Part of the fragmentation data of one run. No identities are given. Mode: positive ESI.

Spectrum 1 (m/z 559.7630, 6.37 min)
127.0382, 114; 229.2012, 86; 249.0272, 89; 305.0175, 78; 306.0288, 71;
315.1815, 67; 317.0562, 67; 539.2565, 159; 548.2540, 1000; 548.7623, 312;
549.2573, 160; 550.2632, 77; 556.3204, 86; 559.7621, 60

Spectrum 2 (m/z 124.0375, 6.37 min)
78.0353, 42; 79.0186, 89; 80.0495, 47; 105.9424, 42; 113.9618, 30;
124.0371, 1000

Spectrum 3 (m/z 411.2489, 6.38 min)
93.0673, 193; 119.0855, 267; 224.1257, 122; 245.2281, 141; 349.2486, 119;
363.2511, 163; 365.2405, 119; 378.3307, 233; 390.2658, 152; 394.7082, 119;
395.3644, 174; 409.2224, 182; 409.2508, 267; 411.2497, 1000

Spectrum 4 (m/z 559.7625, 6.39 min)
127.0360, 170; 134.0955, 112; 170.9942, 307; 187.1064, 122; 231.0146, 131;
232.2177, 112; 323.0302, 173; 400.1783, 109; 451.0769, 225; 539.2493, 225;
539.7640, 201; 548.2554, 1000; 548.7580, 711; 549.2617, 204

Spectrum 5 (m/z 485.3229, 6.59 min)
119.0831, 211; 143.0875, 187; 149.0957, 435; 175.1469, 314; 185.1286, 187;
205.1580, 193; 231.1308, 196; 247.1631, 230; 421.3095, 435; 439.3178, 1000;
449.3082, 281; 467.3142, 499; 482.3622, 227; 485.3281, 1000

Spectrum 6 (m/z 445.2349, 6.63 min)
100.0884, 81; 136.9301, 88; 149.0873, 95; 154.9432, 93; 195.0004, 79;
285.2403, 296; 341.1920, 72; 387.1885, 198; 398.3157, 107; 405.2001, 1000;
424.2160, 133; 428.2595, 72; 443.3192, 133; 445.2337, 109

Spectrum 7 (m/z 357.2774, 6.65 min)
121.1011, 106; 129.0953, 94; 133.0973, 90; 135.1112, 144; 147.1142, 153;
161.1304, 321; 176.1469, 112; 240.9754, 108; 247.1641, 99; 257.2260, 110;
275.1882, 92; 301.2164, 108; 339.2609, 135; 357.2799, 1000

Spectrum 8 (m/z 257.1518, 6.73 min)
107.0831, 123; 177.0852, 128; 184.0902, 170; 197.0992, 132; 198.1075, 133;
207.1187, 205; 216.0983, 111; 216.1251, 346; 225.1314, 1000; 233.1223, 110;
234.1346, 624; 237.1399, 233; 246.1464, 427; 251.0914, 132

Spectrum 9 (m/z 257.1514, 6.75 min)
163.0679, 123; 171.0811, 108; 177.0843, 137; 178.0892, 321; 184.0916, 196;
207.1218, 141; 216.1269, 173; 225.1308, 961; 233.1254, 103; 234.1350, 1000;
237.1404, 183; 243.1418, 137; 246.1451, 549; 255.1570, 119

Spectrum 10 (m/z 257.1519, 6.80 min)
119.0866, 158; 132.0974, 144; 135.1186, 229; 185.0992, 151; 206.1102, 127;
215.1160, 232; 215.1793, 232; 224.1242, 327; 225.1297, 306; 233.1268, 1000;
234.1344, 524; 237.1358, 158; 245.1388, 303; 255.2068, 155

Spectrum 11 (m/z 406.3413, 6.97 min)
144.1207, 33; 156.0815, 35; 163.0810, 45; 333.3257, 233; 334.3277, 118;
359.1675, 50; 360.3359, 141; 361.3273, 33; 361.3580, 42; 362.3538, 126;
363.6513, 39; 388.3342, 33; 389.3172, 55; 406.3422, 1000

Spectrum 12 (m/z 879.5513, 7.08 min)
268.2579, 167; 285.1653, 79; 298.1331, 81; 299.2599, 355; 300.2548, 93;
440.2767, 1000; 441.2844, 264; 455.7215, 84; 485.2949, 86; 594.6157, 88;
621.5586, 84; 694.2796, 97; 875.5037, 81; 877.5409, 86

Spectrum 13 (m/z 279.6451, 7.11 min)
136.9315, 244; 159.0832, 154; 180.9577, 184; 184.0717, 259; 185.0481, 149;
211.9702, 164; 215.9314, 149; 218.0460, 209; 240.0977, 1000; 246.1443, 149;
258.2650, 149; 259.1803, 149; 267.1390, 179; 271.1381, 279

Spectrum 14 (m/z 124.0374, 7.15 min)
105.0142, 37; 124.0373, 1000

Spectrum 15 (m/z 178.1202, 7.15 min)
115.9859, 83; 119.0501, 149; 128.9489, 58; 140.9975, 94; 149.0120, 159;
149.0820, 87; 155.9299, 87; 165.9866, 105; 168.0949, 116; 169.1083, 112;
172.0224, 112; 174.9933, 83; 178.1199, 1000

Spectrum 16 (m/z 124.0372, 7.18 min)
78.0302, 41; 95.0850, 53; 96.0428, 50; 117.9572, 21; 124.0374, 1000

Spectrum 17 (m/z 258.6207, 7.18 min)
118.9151, 271; 131.0005, 326; 136.9293, 1000; 154.9395, 713; 172.9482, 690;
178.9931, 287; 187.0324, 264; 188.0189, 349; 192.9558, 240; 196.0394, 256;
210.9701, 341; 212.9829, 279; 228.9805, 333; 246.1320, 271

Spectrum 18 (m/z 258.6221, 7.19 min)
95.0762, 187; 118.9187, 702; 136.9265, 1000; 137.0118, 181; 154.9379, 614;
167.0330, 199; 172.9473, 380; 181.0882, 199; 190.9608, 234; 192.9541, 444;
198.9784, 275; 210.9626, 304; 228.9810, 287; 248.8833, 205

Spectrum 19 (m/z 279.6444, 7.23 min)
104.1056, 1000; 112.9897, 676; 149.0102, 177; 154.9448, 219; 162.9436, 462;
180.9531, 563; 184.0702, 845; 185.0784, 223; 198.9589, 177; 210.9716, 269;
228.9772, 231; 240.0959, 177; 271.9203, 172; 274.1977, 202

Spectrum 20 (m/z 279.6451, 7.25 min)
86.0939, 165; 104.1046, 273; 118.9198, 284; 124.9973, 276; 136.9308, 338;
139.0294, 205; 162.9447, 290; 180.9543, 330; 184.0714, 1000; 185.0633, 156;
210.9666, 222; 228.9768, 210; 240.0964, 287; 254.9917, 216

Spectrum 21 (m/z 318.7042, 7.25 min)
97.9903, 82; 116.0002, 81; 145.1016, 88; 230.1458, 120; 248.1601, 113;
266.1721, 79; 295.6823, 78; 296.1900, 76; 298.6943, 78; 307.1980, 1000;
307.6966, 402; 308.1965, 93; 316.2013, 269; 316.7036, 179

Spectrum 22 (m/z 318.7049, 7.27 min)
111.1054, 128; 133.0968, 139; 135.1131, 154; 248.1628, 238; 283.1559, 333;
295.1622, 223; 298.1923, 194; 304.6974, 156; 307.1969, 1000; 307.7000, 858;
308.2030, 316; 308.6997, 154; 316.2052, 322; 317.1990, 270

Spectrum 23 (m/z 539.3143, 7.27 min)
86.0958, 138; 104.1042, 461; 146.9814, 143; 184.0731, 169; 289.1453, 85;
337.2042, 81; 337.2745, 110; 359.2582, 83; 483.2450, 968; 484.2497, 155;
497.3619, 408; 498.3580, 156; 536.3915, 87; 539.3150, 1000

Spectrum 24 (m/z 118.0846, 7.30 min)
98.0137, 75; 98.9824, 48; 118.0847, 1000

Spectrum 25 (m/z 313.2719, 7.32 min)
97.0952, 138; 109.1011, 152; 121.0957, 210; 155.9702, 130; 159.1058, 134;
197.1862, 143; 237.2620, 156; 258.2502, 134; 264.8521, 134; 293.2111, 170;
296.2921, 1000; 297.3018, 371; 300.2059, 156; 313.2675, 897

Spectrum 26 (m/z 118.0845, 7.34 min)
76.9302, 62; 86.9471, 74; 98.0169, 108; 118.0847, 1000

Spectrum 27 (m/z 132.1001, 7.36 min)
86.0957, 1000; 90.9474, 84; 97.9915, 114; 98.0181, 88; 113.9627, 62;
118.0225, 117; 122.9602, 44; 132.1010, 993

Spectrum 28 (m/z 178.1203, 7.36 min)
111.9456, 57; 119.0467, 82; 130.9987, 75; 135.9239, 100; 136.9318, 96;
137.1023, 75; 142.9647, 89; 149.0093, 171; 149.0378, 39; 149.1534, 43;
162.0430, 68; 168.0975, 75; 178.1195, 1000

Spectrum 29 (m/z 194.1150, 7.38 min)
103.0499, 101; 109.0656, 97; 111.9433, 113; 120.0758, 92; 131.9460, 63;
135.0428, 479; 145.0230, 92; 147.0308, 50; 167.1142, 105; 176.9717, 88;
188.0189, 80; 194.1155, 1000

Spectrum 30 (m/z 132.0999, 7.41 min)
86.0935, 448; 86.9699, 41; 87.0971, 70; 106.0104, 65; 109.0162, 27;
113.9623, 60; 119.0124, 55; 120.0235, 63; 121.0157, 84; 132.1003, 1000

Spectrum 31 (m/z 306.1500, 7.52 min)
118.9211, 541; 135.1183, 663; 136.9276, 500; 180.9039, 357; 180.9550, 388;
192.1146, 377; 240.0295, 521; 240.0972, 408; 256.0253, 704; 268.1425, 337;
277.1549, 1000; 284.0045, 337; 286.1588, 602; 295.1446, 377

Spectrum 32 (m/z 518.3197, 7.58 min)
86.0976, 87; 104.1061, 260; 146.9802, 78; 184.0718, 264; 313.2719, 86;
459.2468, 450; 460.2517, 134; 478.3278, 50; 479.3085, 42; 515.3188, 142;
515.8063, 61; 516.3094, 50; 516.3481, 57; 518.3206, 1000

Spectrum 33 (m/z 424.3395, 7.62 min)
85.0278, 387; 133.0608, 63; 149.0987, 75; 188.9432, 63; 263.2460, 69;
281.1487, 65; 290.1589, 65; 315.9974, 81; 324.0304, 69; 329.9897, 65;
360.8239, 67; 397.9608, 81; 406.3714, 71; 424.3413, 1000

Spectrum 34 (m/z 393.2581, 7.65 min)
81.0686, 92; 109.0987, 127; 122.0244, 97; 123.1121, 105; 135.1154, 129;
146.0774, 90; 161.1302, 160; 178.1647, 72; 256.1397, 82; 329.1955, 82;
340.1474, 80; 379.3083, 84; 391.2729, 86; 393.2610, 1000

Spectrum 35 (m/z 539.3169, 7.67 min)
138.1009, 52; 203.1736, 53; 231.9522, 50; 245.2251, 55; 261.2559, 52;
269.2312, 65; 311.2377, 73; 385.2674, 49; 395.3172, 52; 453.9633, 49;
456.3471, 47; 475.2013, 71; 536.3402, 50; 539.3154, 1000

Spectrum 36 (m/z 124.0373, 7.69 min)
80.0507, 39; 107.0576, 70; 113.9610, 44; 115.9650, 63; 124.0381, 1000

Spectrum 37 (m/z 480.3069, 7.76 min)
86.0944, 104; 104.1053, 1000; 104.1332, 55; 124.9993, 282; 149.1317, 64;
165.0880, 54; 184.0707, 946; 308.2899, 77; 339.2869, 604; 340.2938, 81;
462.2362, 54; 462.2965, 145; 477.2971, 55; 478.2542, 68

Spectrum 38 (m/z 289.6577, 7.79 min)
124.9962, 351; 125.0944, 351; 132.9971, 361; 165.0064, 361; 184.0711, 639;
214.9435, 752; 222.9480, 433; 226.9279, 351; 240.0939, 1000; 244.9479, 454;
252.9518, 701; 256.0016, 577; 256.0244, 495; 276.0391, 412

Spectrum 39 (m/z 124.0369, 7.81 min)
78.0298, 50; 81.9370, 44; 99.9467, 75; 113.9632, 41; 115.9645, 77;
116.9545, 36; 124.0382, 1000

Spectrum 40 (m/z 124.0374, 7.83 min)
79.0555, 42; 99.9489, 23; 102.9904, 45; 115.9614, 45; 124.0375, 1000

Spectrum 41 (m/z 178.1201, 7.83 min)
81.0697, 101; 97.9922, 72; 104.0512, 75; 131.0015, 114; 149.0070, 153;
151.0042, 85; 159.0076, 62; 178.1198, 1000

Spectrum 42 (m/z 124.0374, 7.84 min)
96.0444, 40; 116.9718, 32; 124.0378, 1000

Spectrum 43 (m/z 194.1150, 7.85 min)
95.0869, 83; 125.0263, 74; 135.0416, 113; 135.9679, 62; 140.8920, 37;
140.9972, 39; 152.9452, 44; 152.9871, 88; 154.9652, 106; 175.9897, 67;
176.9763, 53; 194.1147, 1000

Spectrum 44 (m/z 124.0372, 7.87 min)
91.9594, 70; 124.0372, 1000

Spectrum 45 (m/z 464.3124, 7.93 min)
142.0244, 22; 155.0087, 59; 198.0506, 39; 292.2993, 394; 293.2998, 27;
310.3091, 127; 311.3113, 25; 327.2885, 215; 390.2758, 29; 423.2863, 26;
446.3011, 84; 447.3178, 19; 450.2989, 39; 464.3138, 1000

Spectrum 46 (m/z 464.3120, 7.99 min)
95.0838, 37; 98.9840, 45; 155.0066, 112; 173.0191, 31; 198.0462, 32;
292.2973, 377; 293.3044, 61; 310.3097, 117; 311.3119, 71; 313.2665, 202;
421.2654, 30; 446.3030, 83; 449.2602, 53; 464.3124, 1000

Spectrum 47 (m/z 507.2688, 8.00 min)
104.1051, 323; 176.9896, 71; 184.0706, 406; 195.0009, 226; 237.0872, 36;
258.1037, 37; 313.2716, 144; 314.2788, 30; 327.2882, 40; 365.3111, 37;
368.2939, 28; 415.2123, 42; 489.2552, 33; 507.2675, 1000

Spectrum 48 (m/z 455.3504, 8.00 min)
95.0835, 44; 133.1011, 71; 175.1444, 60; 189.1608, 55; 193.1576, 54;
195.1719, 50; 201.1672, 47; 205.1585, 50; 219.1739, 81; 261.1825, 183;
287.1949, 89; 397.3057, 75; 437.3387, 196; 455.3519, 1000

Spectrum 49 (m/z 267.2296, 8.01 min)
83.0836, 114; 95.0841, 80; 118.9185, 80; 127.0730, 66; 132.9807, 60;
149.1151, 85; 156.8904, 60; 166.9822, 94; 174.0632, 80; 184.9463, 94;
202.8940, 103; 207.0833, 77; 222.1812, 63; 267.2318, 1000

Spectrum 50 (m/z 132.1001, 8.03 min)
84.0140, 79; 86.0964, 1000; 87.1004, 67; 100.9431, 38; 108.9137, 62;
109.0167, 86; 111.0193, 79; 113.9705, 62; 115.9613, 50; 126.9630, 79;
132.1013, 667

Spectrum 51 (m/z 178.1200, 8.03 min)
95.0751, 54; 119.0456, 112; 120.0520, 103; 135.9232, 37; 149.0107, 50;
150.0134, 26; 153.9399, 24; 155.9353, 45; 164.0013, 84; 168.9757, 62;
178.1198, 1000

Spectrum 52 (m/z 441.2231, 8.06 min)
151.1457, 24; 159.1151, 26; 163.9907, 32; 189.1622, 45; 191.1743, 25;
195.1766, 32; 201.1632, 37; 207.1758, 28; 229.1954, 34; 248.8873, 24;
278.9565, 26; 418.6798, 26; 439.3264, 26; 441.2237, 1000

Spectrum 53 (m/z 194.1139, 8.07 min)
95.0823, 59; 110.9433, 38; 110.9738, 50; 130.9965, 64; 133.0808, 40;
148.9548, 92; 149.0092, 118; 152.9339, 38; 161.1321, 52; 179.9942, 71;
192.1232, 69; 194.1131, 1000

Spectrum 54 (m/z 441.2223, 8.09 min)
227.1734, 151; 239.0653, 121; 250.1079, 125; 256.0252, 140; 290.1757, 136;
291.9430, 147; 351.0085, 162; 363.3140, 151; 379.8448, 132; 407.6891, 136;
424.3304, 129; 427.0576, 206; 439.3645, 320; 441.2263, 1000

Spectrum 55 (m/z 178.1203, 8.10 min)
81.0720, 103; 91.0584, 59; 118.9337, 79; 119.0503, 74; 125.9854, 59;
130.9996, 65; 135.9261, 71; 178.1195, 1000

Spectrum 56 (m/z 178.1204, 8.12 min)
75.9505, 96; 81.0631, 54; 104.0503, 109; 115.9817, 105; 119.0460, 389;
119.9690, 75; 135.9211, 71; 136.8818, 125; 149.0075, 100; 152.1046, 92;
153.9352, 121; 159.0648, 109; 178.1188, 1000

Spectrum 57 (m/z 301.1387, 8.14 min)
109.0601, 123; 140.9951, 153; 141.1253, 128; 142.1351, 118; 212.2349, 123;
217.8788, 113; 235.8918, 143; 242.2021, 128; 270.1347, 163; 271.1220, 148;
297.1005, 138; 299.2666, 143; 299.3109, 118; 301.1413, 1000

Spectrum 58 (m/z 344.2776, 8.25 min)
76.0397, 705; 98.1054, 69; 123.1145, 155; 233.2188, 71; 251.2327, 140;
279.1225, 73; 279.1547, 69; 279.2251, 79; 282.2771, 67; 315.2241, 71;
326.2672, 1000; 327.2715, 220; 342.3081, 77; 344.2787, 969

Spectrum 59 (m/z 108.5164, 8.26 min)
87.0040, 1000; 88.0041, 385; 99.9464, 154; 105.0122, 205

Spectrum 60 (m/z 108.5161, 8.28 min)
76.0028, 359; 77.9975, 239; 87.0039, 1000; 88.0066, 391; 96.0059, 467;
97.0149, 185; 97.9683, 413; 98.0144, 674

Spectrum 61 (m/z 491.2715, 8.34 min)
86.0958, 75; 176.9919, 247; 188.0671, 43; 251.0280, 65; 313.2649, 44;
339.2906, 75; 340.2914, 60; 398.9625, 67; 399.2212, 87; 417.2564, 43;
434.2405, 40; 471.8425, 49; 489.3973, 53; 491.2705, 1000

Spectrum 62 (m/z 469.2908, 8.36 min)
83.0844, 115; 97.0981, 52; 98.9831, 195; 155.0081, 1000; 156.0142, 98;
173.0218, 255; 191.8455, 42; 229.0435, 278; 230.0544, 54; 297.2807, 66;
395.2539, 229; 431.2756, 42; 437.3333, 41; 469.2930, 719

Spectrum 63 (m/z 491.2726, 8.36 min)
136.9239, 63; 176.9904, 194; 194.9983, 88; 251.0265, 115; 323.2425, 58;
344.2677, 58; 354.0660, 69; 399.2271, 93; 461.8533, 61; 473.3744, 58;
477.2305, 87; 488.4000, 66; 489.3543, 113; 491.2738, 1000

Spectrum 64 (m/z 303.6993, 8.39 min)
95.0845, 60; 118.9188, 74; 161.1274, 124; 192.9586, 70; 201.1587, 64;
210.9686, 81; 260.1746, 99; 272.1797, 128; 279.1498, 74; 281.1840, 58;
283.1974, 67; 292.1912, 1000; 292.6932, 369; 293.1884, 95

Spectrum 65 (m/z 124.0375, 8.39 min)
83.0640, 62; 96.0451, 59; 100.0340, 93; 113.9624, 51; 115.9608, 42;
124.0359, 1000

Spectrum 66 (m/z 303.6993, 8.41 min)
121.0972, 64; 133.1028, 57; 136.9279, 50; 147.1145, 49; 233.1528, 58;
260.1688, 154; 272.1805, 58; 281.1879, 53; 289.6825, 83; 290.1830, 51;
292.1384, 63; 292.1921, 1000; 292.6931, 344; 293.1873, 52

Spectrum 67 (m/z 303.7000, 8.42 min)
118.9213, 143; 143.0334, 261; 159.1172, 181; 161.0429, 140; 184.0716, 212;
207.1738, 140; 233.1506, 151; 251.1646, 184; 252.1683, 170; 283.1907, 192;
291.1668, 365; 292.1879, 1000; 292.6898, 648; 300.1684, 154

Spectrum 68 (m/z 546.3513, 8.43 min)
86.0945, 69; 104.1043, 282; 146.9781, 92; 184.0712, 61; 341.2984, 87;
372.2438, 43; 461.2632, 90; 487.2344, 52; 487.2797, 549; 488.2841, 150;
543.3428, 140; 543.8486, 155; 544.3460, 62; 546.3525, 1000

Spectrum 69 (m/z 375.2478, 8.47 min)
83.0861, 89; 95.0808, 101; 191.1733, 101; 196.1111, 101; 255.1330, 104;
285.2271, 147; 332.1925, 117; 333.1868, 98; 355.1819, 110; 358.2146, 117;
366.9734, 129; 372.7456, 126; 373.7410, 101; 375.2498, 1000

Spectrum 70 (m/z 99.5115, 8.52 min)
78.9979, 1000; 86.9638, 577; 89.0024, 961; 97.0086, 1000

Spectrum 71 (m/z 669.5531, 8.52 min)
184.0693, 208; 184.0959, 122; 301.2083, 104; 339.1629, 101; 340.2943, 104;
346.2681, 1000; 347.2673, 150; 388.0541, 107; 437.7989, 138; 475.4062, 119;
481.2531, 122; 503.3246, 104; 667.4810, 144; 667.4970, 147

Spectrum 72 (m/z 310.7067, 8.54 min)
95.0859, 80; 202.1408, 90; 231.1593, 289; 240.1606, 588; 249.1663, 161;
287.6871, 136; 292.2602, 524; 293.2664, 133; 296.6942, 98; 299.1983, 1000;
299.7022, 526; 300.2023, 230; 308.2051, 167; 308.7076, 99

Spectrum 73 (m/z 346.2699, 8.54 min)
107.0826, 201; 123.0819, 345; 171.1214, 230; 179.1388, 496; 191.0035, 201;
203.1737, 187; 205.1539, 194; 211.1439, 209; 267.0207, 223; 283.2594, 245;
293.2008, 187; 304.1813, 187; 344.3176, 295; 346.2720, 1000

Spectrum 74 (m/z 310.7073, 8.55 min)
97.9888, 70; 222.1544, 76; 231.1544, 117; 240.1618, 483; 249.1673, 184;
287.6931, 116; 292.2596, 125; 296.6952, 96; 299.2001, 1000; 299.7018, 538;
300.2043, 76; 301.1936, 78; 308.2035, 132; 308.7071, 84

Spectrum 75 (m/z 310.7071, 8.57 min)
121.1004, 45; 229.1939, 82; 231.1548, 119; 240.1619, 481; 241.1633, 49;
249.1664, 217; 287.6897, 124; 288.1959, 66; 292.2619, 60; 299.1987, 1000;
299.7011, 477; 300.2062, 78; 308.2014, 179; 308.7076, 71

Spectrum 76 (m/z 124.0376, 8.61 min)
80.0500, 41; 96.0418, 27; 99.9462, 24; 112.0221, 44; 115.9674, 53;
116.9631, 31; 124.0378, 1000

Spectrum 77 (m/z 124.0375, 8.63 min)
91.0218, 92; 99.9443, 60; 113.9619, 89; 115.9635, 225; 124.0373, 1000

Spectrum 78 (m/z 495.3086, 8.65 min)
98.9832, 491; 101.9627, 117; 123.1134, 114; 145.1040, 126; 155.0052, 900;
160.0058, 117; 173.0218, 415; 184.0691, 208; 229.0452, 573; 247.0556, 284;
355.3060, 132; 356.3216, 137; 493.4400, 132; 495.3085, 1000

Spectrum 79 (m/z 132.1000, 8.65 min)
86.0956, 1000; 87.1041, 90; 90.9033, 81; 110.0173, 108; 113.9593, 60;
115.9588, 93; 120.9635, 51; 121.0207, 90; 132.1010, 691

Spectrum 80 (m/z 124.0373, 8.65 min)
111.9938, 88; 113.9612, 288; 115.9654, 164; 124.0359, 1000

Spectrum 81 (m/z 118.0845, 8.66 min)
88.0012, 91; 94.9429, 85; 104.9324, 82; 105.0149, 114; 118.0855, 1000

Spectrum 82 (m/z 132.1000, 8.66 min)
78.9997, 71; 86.0962, 1000; 88.0040, 68; 88.9999, 80; 90.9019, 40;
111.0185, 127; 115.9583, 52; 132.0983, 643

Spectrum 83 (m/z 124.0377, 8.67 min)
78.0362, 85; 80.9651, 102; 84.0452, 105; 91.0219, 37; 113.9619, 45;
115.9636, 269; 124.0376, 1000

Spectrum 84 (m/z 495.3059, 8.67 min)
97.1019, 122; 98.9837, 338; 155.0086, 1000; 170.1511, 365; 172.9664, 125;
173.0173, 430; 191.1827, 166; 229.0413, 917; 247.0568, 154; 355.3068, 148;
357.2560, 131; 363.8429, 116; 436.4029, 169; 495.3133, 662

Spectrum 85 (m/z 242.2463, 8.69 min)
88.0740, 91; 97.1009, 110; 136.9450, 68; 169.1671, 133; 171.0036, 83;
175.1048, 125; 177.9459, 83; 183.1749, 72; 188.9112, 95; 191.8723, 121;
199.1032, 121; 200.9783, 91; 221.1170, 76; 242.2448, 1000

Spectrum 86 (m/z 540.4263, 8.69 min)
81.0692, 95; 123.1181, 211; 234.9559, 105; 283.2632, 155; 340.3242, 424;
341.3226, 135; 343.2000, 93; 351.2555, 88; 509.9940, 93; 537.2474, 216;
537.4011, 103; 538.2733, 128; 538.3859, 130; 540.4250, 1000

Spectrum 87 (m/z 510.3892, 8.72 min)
86.0968, 80; 104.1053, 532; 124.9959, 46; 126.9989, 54; 142.0236, 43;
166.0591, 72; 184.0705, 193; 240.0983, 131; 338.3102, 60; 448.1651, 52;
450.5373, 45; 507.3920, 47; 508.3753, 904; 510.3914, 1000

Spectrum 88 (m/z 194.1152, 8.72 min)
117.0676, 62; 130.9971, 59; 135.0420, 198; 147.1169, 77; 152.9418, 36;
163.0289, 59; 167.0221, 49; 172.9796, 59; 194.1187, 1000

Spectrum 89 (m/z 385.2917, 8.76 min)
90.0541, 84; 256.0934, 71; 259.9974, 71; 267.1415, 82; 271.1810, 80;
290.1465, 91; 317.1566, 75; 347.9138, 82; 355.1864, 130; 355.2147, 116;
355.7711, 89; 356.2271, 105; 383.3161, 91; 385.2898, 1000

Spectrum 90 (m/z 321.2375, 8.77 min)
85.1000, 70; 121.1018, 68; 135.0035, 72; 139.1133, 83; 141.9823, 110;
148.1235, 59; 152.9804, 66; 225.9889, 55; 254.9119, 70; 271.1472, 121;
275.1331, 53; 319.1613, 57; 319.2237, 72; 321.2399, 1000

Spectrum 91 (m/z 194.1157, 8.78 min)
85.9437, 80; 131.0017, 87; 135.0468, 362; 136.0422, 112; 152.9347, 67;
167.0873, 64; 172.9744, 74; 194.1130, 1000

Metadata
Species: Mus musculus
MS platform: maXis
Study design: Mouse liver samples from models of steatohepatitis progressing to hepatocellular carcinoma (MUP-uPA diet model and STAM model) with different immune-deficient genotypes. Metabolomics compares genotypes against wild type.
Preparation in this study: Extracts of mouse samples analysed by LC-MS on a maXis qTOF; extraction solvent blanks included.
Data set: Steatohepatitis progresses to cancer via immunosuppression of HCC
